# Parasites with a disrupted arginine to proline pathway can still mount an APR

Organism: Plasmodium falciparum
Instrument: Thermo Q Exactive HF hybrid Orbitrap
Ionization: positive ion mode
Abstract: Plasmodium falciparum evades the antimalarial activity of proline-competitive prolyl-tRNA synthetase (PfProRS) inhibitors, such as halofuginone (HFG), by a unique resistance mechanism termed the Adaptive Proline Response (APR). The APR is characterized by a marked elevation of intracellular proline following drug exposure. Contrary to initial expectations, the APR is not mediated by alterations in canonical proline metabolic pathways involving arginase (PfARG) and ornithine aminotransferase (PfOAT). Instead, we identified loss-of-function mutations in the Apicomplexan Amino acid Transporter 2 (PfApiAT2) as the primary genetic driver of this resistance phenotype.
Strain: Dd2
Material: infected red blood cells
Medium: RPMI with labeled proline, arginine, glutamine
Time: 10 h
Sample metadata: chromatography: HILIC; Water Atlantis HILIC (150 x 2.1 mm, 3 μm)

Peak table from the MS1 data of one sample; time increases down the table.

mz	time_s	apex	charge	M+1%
195.088	88	2.2e6	-	-
153.077	88	6.8e5	-	-
171.185	88	6.8e5	-	-
103.131	88	4.8e5	-	-
223.988	88	3.2e5	-	-
186.221	89	1.0e6	-	-
144.982	89	7.8e5	-	-
141.000	89	3.5e5	-	-
158.027	89	1.2e6	-	-
153.077	90	6.5e5	-	-
128.143	90	6.4e5	-	-
153.077	91	6.5e5	-	-
250.987	91	1.4e6	-	-
197.173	91	4.9e5	-	-
153.077	92	6.9e5	-	-
146.980	92	4.0e5	-	-
144.982	92	8.6e5	-	-
100.076	93	2.9e6	-	-
171.185	93	5.1e5	-	-
128.143	93	5.2e5	-	-
153.077	94	6.7e5	1	8
118.065	94	4.4e5	-	-
158.027	95	8.7e5	-	-
144.982	95	6.0e5	-	-
141.000	95	3.2e5	-	-
74.096	96	1.7e6	-	-
158.027	96	9.2e5	-	-
171.185	96	3.5e5	-	-
100.075	97	2.4e6	-	-
102.128	97	3.0e6	-	-
792.670	99	3.5e5	1	53
766.654	99	4.8e5	1	54
153.077	99	4.7e5	-	-
758.219	99	4.5e5	1	68
102.128	100	2.9e6	-	-
532.439	100	4.7e5	1	32
688.587	100	3.9e5	1	49
636.555	101	2.7e6	1	44
638.571	101	2.5e6	1	42
660.555	101	1.5e6	1	48
